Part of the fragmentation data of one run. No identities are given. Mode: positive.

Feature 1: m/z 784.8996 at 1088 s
# > 40 %
399.1388, 407.7101, 438.9596, 502.3462, 520.3149, 522.1934, 528.2350, 577.4281, 598.4546, 655.7043, 733.4283, 735.3977, 738.6938, 739.3156, 749.7092, 762.8436, 763.9757, 764.5052, 765.3494, 766.0799, 766.5777, 767.5868

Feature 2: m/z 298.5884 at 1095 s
# > 40 %
101.0533, 135.9906, 180.0969, 198.9906, 218.9194, 251.1803, 254.1469, 262.0845, 275.7407, 280.1622
# 10–40 %
150.8961, 185.1157, 193.0217, 200.0842, 202.0873, 215.8970, 250.8654, 252.9277, 278.9280, 279.2448, 279.9622, 292.7715

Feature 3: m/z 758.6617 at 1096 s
# > 40 %
268.9869, 429.0727, 503.0232, 520.4928, 603.4071, 606.1469, 617.5532, 659.7474, 664.3839, 678.2251, 693.3222, 695.9117, 700.9866, 710.6505, 734.5239, 738.6295, 739.2379, 739.6909, 740.4535, 740.7161, 741.0293
# 10–40 %
669.0842

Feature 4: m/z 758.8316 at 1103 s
# > 40 %
429.0097, 430.0747, 502.9220, 597.7410, 602.1158, 623.8344, 658.5549, 659.5495, 666.9293, 677.1917, 678.8349, 685.0447, 700.0461, 711.2606, 711.9205, 713.4070, 714.2300, 727.8106, 740.3460, 740.6330, 748.7793, 749.6157

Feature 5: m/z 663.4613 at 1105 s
# > 40 %
543.3492
# 10–40 %
336.1258, 495.2375, 544.3866, 551.2363, 552.2368, 607.2988, 608.3717
# ≤ 10 %
354.1459, 449.3163, 496.1785, 545.2299, 549.1873, 550.2498, 616.6844, 644.0726, 647.4207

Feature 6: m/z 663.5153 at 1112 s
# > 40 %
543.3438, 544.3433, 551.2701, 607.3238
# 10–40 %
336.1207, 495.2102, 496.3007, 549.2660, 552.2855, 583.2658, 608.2841, 647.3245
# ≤ 10 %
229.8657, 265.0516, 497.2228, 499.4214, 545.1874, 550.1825, 564.6291, 605.9172, 609.0537, 641.4624

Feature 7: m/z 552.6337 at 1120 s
# > 40 %
361.8658
# 10–40 %
359.9078, 492.2584, 492.9119, 499.1866, 502.0591, 505.1679, 522.2594, 534.0222
# ≤ 10 %
362.8307, 473.1940, 490.2102, 490.5043, 491.1807, 491.5193, 491.9607, 493.6986, 493.8830, 523.0081, 523.2504, 523.5403, 524.8397

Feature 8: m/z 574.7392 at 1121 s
# > 40 %
455.3199, 456.3022
# 10–40 %
495.2708, 496.2732, 514.6852, 527.7228, 529.7229, 533.5998, 537.3542, 544.4908, 546.1414, 573.2048
# ≤ 10 %
471.3863, 510.6159, 515.6901, 527.9960, 528.4619, 529.3101, 531.6705, 532.2961, 537.9838, 565.0844

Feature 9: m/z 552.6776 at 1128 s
# > 40 %
361.8589
# 10–40 %
359.8629, 455.1661, 473.1139, 489.5766, 490.5018, 490.8619, 491.0906, 491.7480, 492.1865, 492.6823, 492.9973, 493.4320, 493.7069, 494.1259, 494.8492, 498.9343, 506.2415, 517.9618, 523.5372, 528.2095, 534.2130

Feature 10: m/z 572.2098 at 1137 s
# > 40 %
511.6780, 513.7018, 532.5498, 533.0637
# 10–40 %
509.5807, 513.2279, 514.6239, 524.8718, 527.6379, 528.1194, 530.1807, 531.9481, 532.2863, 533.6418, 533.8728, 534.1440, 534.9770, 537.1841, 537.5309, 552.7254, 553.7985, 569.4441

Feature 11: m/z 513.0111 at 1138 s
# > 40 %
485.3049, 491.0901, 491.9976, 497.2104, 504.0797, 511.2462
# 10–40 %
455.2190, 473.1238, 478.4750, 487.3244, 489.2308, 492.6641, 492.9217, 493.7427, 496.4259, 502.2053, 503.2718, 505.1773, 506.4351, 506.7420, 510.1282, 513.0159

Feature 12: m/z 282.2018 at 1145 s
# > 40 %
247.2222, 263.1299, 265.1844
# 10–40 %
107.0843, 109.1059, 123.1061, 135.1781, 136.9281, 151.1114, 165.1787, 167.1468, 168.1469, 179.2090, 180.0847, 191.9902, 197.0531, 219.1993, 227.0222, 245.1339, 249.0844, 251.0624, 264.2373

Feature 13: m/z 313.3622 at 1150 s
# > 40 %
109.0214, 139.1350, 163.1155, 227.0845, 239.1151, 242.9588, 256.9925, 295.1936
# 10–40 %
110.0511, 111.1036, 122.9176, 123.1466, 125.0820, 135.0532, 188.1781, 189.2096, 213.1816, 217.0592, 219.0218, 252.9886, 270.7396
# ≤ 10 %
215.1768

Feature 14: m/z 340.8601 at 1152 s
# > 40 %
111.1035, 113.9562, 135.1399, 145.0508, 212.9594, 215.0684, 247.1792, 280.9278, 321.1569
# 10–40 %
163.2090, 215.8683, 223.0527, 243.1777, 253.1649, 265.2048, 276.8081, 283.1581, 284.9853, 295.8650, 299.1152, 320.9285, 322.3034

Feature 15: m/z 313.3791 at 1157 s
# > 40 %
103.0843, 111.0218, 123.0324, 137.0497, 146.0218, 151.1345, 184.9595, 213.0844, 228.2473, 237.2099, 239.0849, 257.2720, 264.8031, 271.0537, 271.8350, 291.8032, 292.3660
# 10–40 %
125.1469, 216.2402, 258.0922, 258.9596, 269.9276

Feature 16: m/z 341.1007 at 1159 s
# > 40 %
128.0220, 229.1470, 247.3058, 265.1158, 266.1562, 267.2317
# 10–40 %
109.1293, 125.0531, 139.1778, 181.2092, 194.1335, 207.1784, 246.9904, 283.3171, 286.2715, 297.2092, 301.7811, 313.9618, 321.1469, 322.0034, 329.0818, 339.0537

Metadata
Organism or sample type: Fungi
Instrument: amaZon X
Preparation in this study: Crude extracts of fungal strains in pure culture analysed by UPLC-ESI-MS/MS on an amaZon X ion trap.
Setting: root endosphere isolate
Material: crude extract of pure fungal culture
Method: UPLC-ESI-MS/MS, amaZon X
Project: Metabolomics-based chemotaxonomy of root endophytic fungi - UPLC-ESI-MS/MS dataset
